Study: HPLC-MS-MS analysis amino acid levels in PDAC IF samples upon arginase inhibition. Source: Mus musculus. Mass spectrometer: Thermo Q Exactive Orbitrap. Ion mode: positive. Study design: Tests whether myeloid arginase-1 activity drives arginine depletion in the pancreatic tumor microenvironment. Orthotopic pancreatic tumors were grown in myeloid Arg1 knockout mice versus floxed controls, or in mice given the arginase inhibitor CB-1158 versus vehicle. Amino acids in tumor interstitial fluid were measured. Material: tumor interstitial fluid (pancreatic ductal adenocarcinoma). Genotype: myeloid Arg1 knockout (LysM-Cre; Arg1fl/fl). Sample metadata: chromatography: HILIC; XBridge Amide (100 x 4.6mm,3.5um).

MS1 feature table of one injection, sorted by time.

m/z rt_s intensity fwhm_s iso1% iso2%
234.9174 624 2.8e5 13 - -
268.0293 624 2.4e5 18 - -
134.0687 624 2.4e5 12 - -
186.9120 624 1.9e5 23 - -
350.0319 624 1.7e5 12 - -
258.9357 624 1.5e5 29 - -
296.9175 624 1.2e5 10 - -
332.8938 624 1.1e5 14 - -
168.9633 624 1.1e5 21 - -
408.0162 624 9.2e4 16 - -
202.8856 624 8.7e4 22 - -
302.9731 624 7.9e4 20 - -
318.8994 624 7.8e4 10 - -
432.0347 624 7.7e4 10 - -
414.8968 624 7.6e4 13 - -
270.8940 624 7.3e4 10 - -
274.9099 624 6.7e4 9 - -
120.9402 624 5.9e4 16 - -
288.9303 624 5.8e4 9 - -
283.0186 624 5.7e4 22 - -
214.9690 624 5.6e4 13 - -
282.8964 624 5.5e4 13 - -
204.9221 624 5.5e4 18 - -
380.8993 624 5.4e4 7 - -
367.9980 624 5.3e4 10 - -
416.0032 624 5.3e4 7 - -
263.9384 624 5.1e4 16 - -
334.8732 624 4.0e4 10 - -
300.8622 624 3.4e4 27 - -
201.9639 625 5.7e5 40 - -
184.9196 625 1.8e5 18 - -
265.1113 625 1.2e5 9 - -
162.8992 625 8.8e4 31 - -
312.8915 625 7.5e4 12 - -
242.8781 625 5.5e4 16 - -
266.1593 625 5.4e4 22 - -
327.9302 625 4.5e4 12 - -
326.0134 627 3.7e5 28 - -
250.8913 627 1.2e5 13 - -
285.9951 627 1.2e5 25 - -
